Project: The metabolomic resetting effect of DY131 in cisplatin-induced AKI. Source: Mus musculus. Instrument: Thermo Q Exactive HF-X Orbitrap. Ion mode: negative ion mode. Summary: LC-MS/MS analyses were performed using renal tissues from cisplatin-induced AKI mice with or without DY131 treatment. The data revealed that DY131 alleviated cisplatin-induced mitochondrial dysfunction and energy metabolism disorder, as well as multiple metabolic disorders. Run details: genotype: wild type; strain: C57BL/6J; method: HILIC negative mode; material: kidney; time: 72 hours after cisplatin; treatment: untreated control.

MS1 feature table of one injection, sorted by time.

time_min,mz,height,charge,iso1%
10.14,221.030,3.2e4,-,-
10.14,485.134,7.5e3,-,-
10.19,235.953,9.5e4,-,-
10.19,338.895,1.4e4,-,-
10.19,200.022,1.1e4,-,-
10.19,267.090,7.5e3,-,-
10.20,250.981,3.4e4,-,-
10.20,313.930,2.0e4,-,-
10.20,237.950,1.2e4,-,-
10.24,102.018,2.7e4,-,-
10.24,160.060,1.0e4,-,-
10.24,242.103,8.6e3,-,-
10.25,254.960,1.9e4,-,-
10.27,126.902,1.6e4,-,-
10.29,334.938,9.0e3,-,-
10.30,95.951,6.8e4,-,-
10.30,223.028,1.0e4,-,-
10.30,182.988,9.5e3,-,-
10.34,198.990,1.5e4,-,-
10.34,337.898,1.2e4,-,-
10.34,252.978,1.0e4,-,-
10.34,222.069,6.3e3,-,-
10.35,86.023,1.9e4,-,-
10.37,160.039,1.4e4,-,-
10.37,418.901,1.2e4,-,-
10.37,343.898,7.4e3,-,-
10.40,123.055,2.7e4,-,-
10.40,137.023,2.4e4,-,-
10.40,389.290,9.6e3,-,-
10.40,183.102,8.8e3,-,-
10.40,338.963,7.1e3,-,-
10.42,246.980,8.6e3,-,-
10.44,173.081,2.1e4,-,-
10.44,269.212,1.1e4,-,-
10.44,200.911,1.0e4,-,-
10.45,280.236,1.0e4,-,-
10.47,102.018,2.3e4,-,-
10.49,114.018,3.5e4,-,-
10.49,137.034,3.0e4,-,-
10.52,108.044,1.6e4,-,-
10.52,207.011,1.1e4,-,-
10.52,207.157,7.6e3,-,-
10.54,165.054,2.2e4,-,-
10.54,282.251,1.4e4,-,-
10.54,153.029,1.4e4,-,-
10.57,181.008,1.2e4,-,-
10.59,211.108,9.6e3,-,-
10.62,112.998,5.4e4,-,-
10.62,153.037,1.3e4,-,-
10.65,163.017,1.9e4,-,-
10.65,254.015,6.0e3,-,-
10.67,93.033,1.7e4,-,-
10.69,128.900,1.0e4,-,-
10.70,183.004,1.2e4,-,-
10.72,114.055,3.2e4,-,-
10.72,241.217,1.4e4,-,-
10.72,295.227,8.1e3,-,-
10.73,303.232,6.6e3,-,-
10.77,96.008,5.3e4,-,-
10.77,86.024,2.2e4,-,-
10.77,343.898,1.0e4,-,-
10.77,200.022,8.6e3,-,-
10.78,138.018,1.7e5,-,-
10.80,113.023,5.3e4,-,-
10.80,99.019,4.6e4,-,-
10.80,153.029,1.2e4,-,-
10.82,227.004,9.5e3,-,-
10.82,253.092,9.4e3,-,-
10.82,207.157,7.7e3,-,-
10.82,211.081,7.6e3,-,-
10.83,203.988,9.6e3,-,-
10.87,107.049,6.2e3,-,-
10.88,267.090,2.2e4,-,-
10.88,201.112,7.9e3,-,-
10.90,138.969,2.4e4,-,-
10.90,330.919,1.2e4,-,-
10.92,205.159,8.5e3,-,-
10.95,113.023,6.9e4,-,-
10.95,86.023,2.6e4,-,-
10.95,357.937,2.2e4,-,-
10.96,233.154,2.1e4,-,-
10.96,339.927,1.9e4,-,-
10.98,248.973,6.5e4,-,-
10.98,162.939,4.3e4,-,-
11.00,184.937,3.8e4,-,-
11.00,227.201,1.9e4,-,-
11.00,253.217,1.7e4,-,-
11.00,186.932,1.4e4,-,-
11.01,118.040,3.4e4,-,-
11.03,101.980,4.5e4,-,-
11.03,223.027,1.6e4,-,-
11.05,150.055,2.7e4,-,-
11.05,182.988,1.9e4,-,-
11.05,200.911,1.7e4,-,-
11.06,244.960,2.1e4,-,-
11.08,126.903,1.9e4,-,-
11.09,164.034,2.5e4,-,-
11.09,132.981,2.3e4,-,-
11.11,166.983,1.3e5,-,-
11.11,258.920,3.4e4,-,-
11.11,227.004,3.3e4,-,-
11.11,336.898,2.9e4,-,-
11.12,310.174,3.3e4,-,-
11.12,181.008,2.4e4,-,-
11.12,194.081,1.7e4,-,-
11.14,134.972,6.4e4,-,-
11.16,233.154,3.2e4,-,-
11.16,308.186,2.7e4,-,-
11.16,185.154,2.6e4,-,-
11.16,211.108,2.3e4,-,-
11.17,124.006,2.4e5,-,-
11.17,99.005,9.6e4,-,-
11.19,100.003,2.9e4,-,-
11.19,223.027,2.1e4,-,-
11.20,168.102,3.0e4,-,-
11.20,162.055,3.0e4,-,-
11.20,235.181,2.3e4,-,-
11.22,156.997,1.4e5,-,-
11.22,159.065,4.1e4,-,-
11.22,77.968,3.7e4,-,-
11.28,267.073,7.5e4,-,-
11.28,237.091,2.6e4,-,-
11.32,133.049,3.1e4,-,-
11.32,204.913,2.3e4,-,-
11.32,244.961,2.0e4,-,-
11.35,192.065,1.8e4,-,-
11.36,129.055,9.7e4,-,-
11.36,310.174,4.2e4,-,-
11.36,253.217,2.2e4,-,-
11.38,328.184,3.7e4,-,-
11.38,182.987,2.8e4,-,-
11.38,243.062,1.9e4,-,-
11.39,118.040,4.2e4,-,-
11.39,170.081,2.6e4,-,-
11.44,211.108,2.5e4,-,-
11.44,169.061,2.0e4,-,-
11.47,99.019,8.0e4,-,-
11.47,201.019,3.7e4,-,-
11.47,182.081,2.3e4,-,-
11.47,338.964,2.1e4,-,-
11.49,159.008,4.7e4,-,-
11.49,168.102,3.0e4,-,-
11.51,142.050,7.4e4,-,-
11.52,176.034,3.1e4,-,-
11.55,227.014,2.8e4,-,-
11.55,203.988,2.6e4,-,-
11.58,164.034,2.5e4,-,-
11.60,338.963,2.5e4,-,-
11.60,192.065,1.7e4,-,-
11.62,270.935,2.9e4,-,-
11.62,243.062,1.6e4,-,-
11.63,310.140,3.6e4,-,-
11.66,184.937,2.3e4,-,-
11.68,183.003,2.2e4,-,-
11.70,160.039,1.8e4,-,-
11.74,116.070,8.3e4,-,-
11.74,159.065,4.1e4,-,-
11.74,347.038,2.1e4,-,-
11.76,203.988,2.0e4,-,-
11.77,182.988,2.0e4,-,-
11.79,86.023,3.8e4,-,-
11.81,308.186,2.7e4,-,-
11.81,142.928,1.9e4,-,-
11.85,93.008,4.4e4,-,-
11.87,128.900,2.3e4,-,-
11.87,191.988,1.8e4,-,-
11.90,149.001,2.7e4,-,-
